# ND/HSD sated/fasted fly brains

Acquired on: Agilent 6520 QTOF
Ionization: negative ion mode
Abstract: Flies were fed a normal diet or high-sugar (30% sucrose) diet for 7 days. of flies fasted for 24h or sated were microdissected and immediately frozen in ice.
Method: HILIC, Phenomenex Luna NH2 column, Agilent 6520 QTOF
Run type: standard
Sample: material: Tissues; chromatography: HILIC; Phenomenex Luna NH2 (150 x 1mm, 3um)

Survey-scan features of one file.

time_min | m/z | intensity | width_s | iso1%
34.81 | 435.083 | 8.7e2 | 13 | -
34.81 | 257.922 | 8.6e2 | 11 | -
34.81 | 212.914 | 8.1e2 | 13 | -
34.81 | 121.028 | 6.8e2 | 18 | -
34.86 | 314.906 | 7.8e2 | 7 | -
34.86 | 129.093 | 5.7e2 | 8 | -
34.88 | 533.813 | 6.3e2 | 21 | -
34.88 | 121.032 | 5.9e2 | 11 | -
34.89 | 196.902 | 6.1e2 | 13 | -
34.89 | 260.917 | 5.4e2 | 21 | -
34.91 | 214.911 | 7.0e2 | 10 | -
34.94 | 233.048 | 8.7e2 | 22 | -
34.96 | 536.807 | 7.3e2 | 45 | -
34.98 | 1030.018 | 9.9e2 | 43 | -
34.98 | 356.996 | 8.4e2 | 40 | -
34.98 | 212.915 | 7.6e2 | 31 | -
34.99 | 247.048 | 1.1e3 | 30 | -
34.99 | 354.856 | 7.0e2 | 16 | -
34.99 | 430.833 | 6.1e2 | 11 | -
34.99 | 374.855 | 5.9e2 | 48 | -
35.01 | 257.924 | 1.1e3 | 54 | -
35.01 | 293.892 | 7.3e2 | 27 | -
35.03 | 435.085 | 1.2e3 | 21 | -
35.03 | 380.903 | 8.7e2 | 36 | -
35.03 | 214.914 | 8.5e2 | 11 | -
35.03 | 727.996 | 5.9e2 | 14 | -
35.03 | 314.895 | 5.5e2 | 12 | -
35.04 | 500.842 | 7.2e2 | 6 | -
35.04 | 141.016 | 7.1e2 | 13 | -
35.04 | 134.975 | 6.1e2 | 19 | -
35.04 | 275.107 | 5.3e2 | 34 | -
35.06 | 294.890 | 8.0e2 | 33 | -
35.06 | 287.909 | 7.5e2 | 14 | -
35.08 | 517.851 | 6.0e2 | 49 | -
35.08 | 94.980 | 5.3e2 | 33 | -
35.09 | 212.074 | 9.0e2 | 30 | -
35.09 | 265.150 | 9.0e2 | 12 | -
35.09 | 458.830 | 6.6e2 | 40 | -
35.11 | 114.925 | 1.1e3 | 20 | -
35.11 | 552.817 | 6.6e2 | 41 | 41
35.13 | 356.991 | 7.4e2 | 18 | -
35.13 | 314.903 | 5.5e2 | 13 | -
35.13 | 272.877 | 5.3e2 | 12 | -
35.14 | 120.038 | 1.0e3 | 29 | -
35.16 | 318.887 | 8.7e2 | 73 | -
35.16 | 265.146 | 7.3e2 | 29 | -
35.18 | 330.916 | 8.0e2 | 20 | -
35.18 | 227.203 | 6.7e2 | 16 | -
35.21 | 177.042 | 1.0e3 | 34 | -
35.24 | 208.071 | 1.2e3 | 9 | -
35.24 | 358.880 | 7.8e2 | 39 | -
35.26 | 370.869 | 9.9e2 | 57 | -
35.26 | 193.053 | 9.5e2 | 16 | -
35.26 | 691.976 | 9.4e2 | 92 | -
35.28 | 120.037 | 7.6e2 | 13 | -
35.31 | 233.043 | 1.1e3 | 8 | -
35.31 | 500.839 | 9.1e2 | 19 | -
35.31 | 214.914 | 8.3e2 | 34 | -
35.36 | 253.021 | 9.6e2 | 81 | -
35.39 | 287.911 | 7.1e2 | 34 | -
35.39 | 356.849 | 5.4e2 | 33 | -
35.41 | 256.238 | 8.6e2 | 16 | -
35.41 | 535.804 | 7.4e2 | 18 | -
35.41 | 272.880 | 7.2e2 | 48 | -
35.41 | 536.804 | 5.7e2 | 9 | -
35.41 | 260.921 | 5.6e2 | 13 | -
35.43 | 241.220 | 5.2e2 | 5 | -
35.44 | 120.040 | 8.1e2 | 14 | -
35.44 | 330.917 | 7.2e2 | 10 | -
35.44 | 439.873 | 5.3e2 | 19 | -
35.46 | 196.905 | 6.6e2 | 5 | -
35.46 | 314.905 | 6.3e2 | 8 | -
35.46 | 174.060 | 6.2e2 | 13 | -
35.48 | 293.890 | 8.9e2 | 59 | -
35.48 | 477.843 | 6.4e2 | 9 | -
35.48 | 173.078 | 5.2e2 | 4 | -
35.49 | 354.857 | 7.0e2 | 28 | -
35.51 | 1042.043 | 5.9e2 | 82 | -
35.53 | 518.847 | 9.4e2 | 46 | -
35.53 | 312.985 | 6.9e2 | 13 | -
35.53 | 199.167 | 6.8e2 | 9 | -
35.53 | 212.911 | 6.6e2 | 14 | -
35.54 | 370.868 | 1.0e3 | 56 | -
35.54 | 254.906 | 6.4e2 | 9 | -
35.54 | 552.808 | 6.2e2 | 8 | -
35.56 | 311.907 | 6.7e2 | 118 | -
35.58 | 233.045 | 1.1e3 | 37 | -
35.58 | 177.038 | 9.2e2 | 11 | -
35.58 | 120.040 | 8.6e2 | 10 | -
35.58 | 138.938 | 8.4e2 | 46 | -
35.58 | 380.902 | 7.1e2 | 18 | -
35.58 | 455.837 | 5.7e2 | 35 | -
35.59 | 212.073 | 8.1e2 | 38 | -
35.59 | 265.149 | 8.1e2 | 30 | -
35.59 | 121.031 | 7.7e2 | 39 | -
35.59 | 152.932 | 7.5e2 | 14 | -
35.59 | 94.981 | 6.4e2 | 13 | -
35.61 | 150.935 | 1.1e3 | 37 | -
35.61 | 314.898 | 7.0e2 | 19 | -
35.63 | 535.809 | 6.8e2 | 59 | -
35.64 | 457.828 | 6.0e2 | 16 | -
35.66 | 135.971 | 9.3e2 | 10 | -
35.68 | 356.995 | 8.6e2 | 53 | -
35.68 | 260.920 | 7.6e2 | 8 | -
35.68 | 199.172 | 5.9e2 | 8 | -
35.68 | 388.816 | 5.6e2 | 26 | -
35.68 | 256.238 | 5.4e2 | 7 | -
35.69 | 209.068 | 9.0e2 | 39 | -
35.69 | 134.972 | 7.1e2 | 39 | -
35.69 | 364.890 | 6.9e2 | 22 | -
35.69 | 272.883 | 6.2e2 | 23 | -
35.71 | 212.914 | 7.8e2 | 21 | -
35.71 | 380.901 | 7.2e2 | 16 | -
35.71 | 354.850 | 5.5e2 | 14 | -
35.73 | 247.051 | 1.1e3 | 15 | -
35.73 | 235.179 | 7.8e2 | 7 | -
35.73 | 430.831 | 6.6e2 | 28 | -
35.74 | 177.041 | 1.1e3 | 26 | -
35.74 | 227.203 | 7.5e2 | 23 | -
35.76 | 578.814 | 7.5e2 | 23 | -
35.76 | 364.892 | 7.5e2 | 8 | -
35.76 | 358.883 | 7.4e2 | 8 | -
35.76 | 552.815 | 6.2e2 | 59 | -
35.76 | 374.854 | 5.4e2 | 10 | -
35.78 | 330.914 | 6.2e2 | 16 | -
35.79 | 855.975 | 5.6e2 | 15 | -
35.81 | 176.979 | 6.0e2 | 12 | -
35.81 | 196.902 | 6.0e2 | 11 | -
35.81 | 275.105 | 5.6e2 | 16 | -
35.83 | 247.055 | 9.3e2 | 8 | -
35.83 | 257.924 | 9.3e2 | 38 | -
35.84 | 285.047 | 1.1e3 | 21 | -
35.84 | 997.019 | 1.0e3 | 22 | -
35.84 | 287.913 | 8.6e2 | 18 | -
35.88 | 254.905 | 7.4e2 | 8 | -
35.89 | 205.159 | 8.4e2 | 39 | -
35.91 | 318.885 | 7.3e2 | 38 | -
35.91 | 458.828 | 5.7e2 | 22 | -
35.93 | 214.913 | 9.6e2 | 51 | -
35.93 | 435.083 | 8.9e2 | 13 | -
35.93 | 294.888 | 7.9e2 | 49 | -
35.94 | 358.879 | 8.8e2 | 82 | -
35.94 | 536.810 | 7.3e2 | 15 | -
35.94 | 265.145 | 6.5e2 | 10 | -
35.94 | 330.918 | 6.1e2 | 11 | -
35.96 | 233.048 | 1.1e3 | 6 | -
35.99 | 430.837 | 5.4e2 | 7 | -
36.01 | 356.990 | 8.1e2 | 8 | -
36.01 | 500.835 | 6.1e2 | 7 | -
36.03 | 259.921 | 8.6e2 | 61 | -
36.04 | 997.007 | 1.1e3 | 11 | -
36.04 | 176.931 | 8.3e2 | 9 | -
36.08 | 177.037 | 9.8e2 | 14 | -
36.08 | 477.838 | 5.3e2 | 17 | -
36.09 | 193.055 | 1.2e3 | 49 | -
36.09 | 212.075 | 7.5e2 | 41 | -
36.11 | 364.888 | 7.3e2 | 32 | -
36.11 | 253.019 | 7.1e2 | 51 | -
36.13 | 256.236 | 7.1e2 | 47 | -
36.14 | 227.201 | 8.5e2 | 91 | -
36.14 | 380.906 | 7.7e2 | 24 | -
36.14 | 458.830 | 6.2e2 | 37 | -
36.16 | 380.900 | 5.8e2 | 8 | -
36.18 | 233.043 | 1.0e3 | 16 | -
36.18 | 1030.012 | 9.1e2 | 101 | -
36.18 | 196.903 | 6.1e2 | 8 | -
36.19 | 1031.969 | 6.5e2 | 4 | -
36.19 | 434.970 | 6.3e2 | 55 | -
36.19 | 536.806 | 6.1e2 | 60 | -
36.21 | 412.823 | 1.2e3 | 40 | -
36.21 | 578.818 | 7.3e2 | 7 | -
36.24 | 274.877 | 8.7e2 | 22 | -
36.24 | 293.888 | 7.7e2 | 10 | -
36.24 | 500.836 | 7.4e2 | 15 | -
36.26 | 177.041 | 1.0e3 | 18 | -
36.26 | 415.874 | 5.6e2 | 12 | -
36.26 | 430.833 | 5.2e2 | 6 | -
36.28 | 150.934 | 1.2e3 | 35 | -
36.28 | 330.914 | 7.0e2 | 30 | -
36.28 | 174.057 | 5.6e2 | 26 | -
36.29 | 209.934 | 7.0e2 | 43 | -
36.31 | 176.929 | 9.0e2 | 35 | -
36.33 | 254.909 | 6.6e2 | 11 | -
36.33 | 205.162 | 6.1e2 | 10 | -
36.34 | 173.077 | 6.0e2 | 48 | -
36.34 | 374.855 | 5.7e2 | 10 | -
36.36 | 212.916 | 7.8e2 | 37 | -
36.36 | 259.919 | 6.0e2 | 11 | -
36.38 | 578.813 | 6.8e2 | 32 | -
36.38 | 176.980 | 6.8e2 | 29 | -
36.38 | 196.905 | 6.1e2 | 10 | -
36.39 | 257.923 | 8.5e2 | 17 | -
36.39 | 293.891 | 6.3e2 | 9 | -
36.41 | 134.973 | 7.9e2 | 57 | -
36.43 | 364.886 | 9.0e2 | 11 | -
36.43 | 260.918 | 6.4e2 | 19 | -
36.44 | 199.170 | 7.8e2 | 63 | -
36.44 | 1031.982 | 6.1e2 | 28 | -
36.44 | 259.923 | 6.1e2 | 8 | -
36.48 | 198.952 | 6.0e2 | 9 | -
36.48 | 137.936 | 5.9e2 | 13 | -
36.48 | 271.086 | 5.3e2 | 6 | -
36.49 | 150.937 | 8.9e2 | 26 | -
36.49 | 272.881 | 6.4e2 | 19 | -
36.49 | 354.854 | 5.6e2 | 31 | -
36.51 | 412.826 | 9.4e2 | 10 | -
36.51 | 119.976 | 6.1e2 | 11 | -
36.53 | 261.062 | 6.0e2 | 8 | -
36.54 | 294.888 | 6.8e2 | 7 | -
36.54 | 209.936 | 6.7e2 | 15 | -
36.54 | 261.057 | 6.5e2 | 28 | -
36.56 | 265.148 | 8.1e2 | 44 | -
36.56 | 311.905 | 7.5e2 | 11 | -
36.56 | 518.850 | 7.5e2 | 27 | -
36.58 | 212.075 | 5.4e2 | 14 | -
36.58 | 281.246 | 5.4e2 | 6 | -
36.64 | 364.887 | 6.3e2 | 9 | -
36.66 | 196.906 | 8.1e2 | 5 | -
36.66 | 176.984 | 6.0e2 | 8 | -
36.68 | 412.827 | 8.4e2 | 6 | -
36.69 | 193.054 | 1.0e3 | 31 | -
36.69 | 177.044 | 9.5e2 | 12 | -
36.69 | 209.933 | 5.7e2 | 15 | -
36.71 | 263.043 | 5.2e2 | 18 | -
36.73 | 435.083 | 1.3e3 | 8 | -
36.73 | 212.913 | 6.2e2 | 12 | -
36.76 | 314.904 | 8.6e2 | 10 | -
36.76 | 199.168 | 6.3e2 | 14 | -
36.78 | 364.892 | 6.4e2 | 8 | -
36.81 | 174.060 | 6.4e2 | 7 | -
36.81 | 275.107 | 6.0e2 | 27 | -
36.83 | 209.065 | 6.8e2 | 9 | -
36.88 | 412.827 | 8.5e2 | 6 | -
36.88 | 370.871 | 5.7e2 | 8 | -
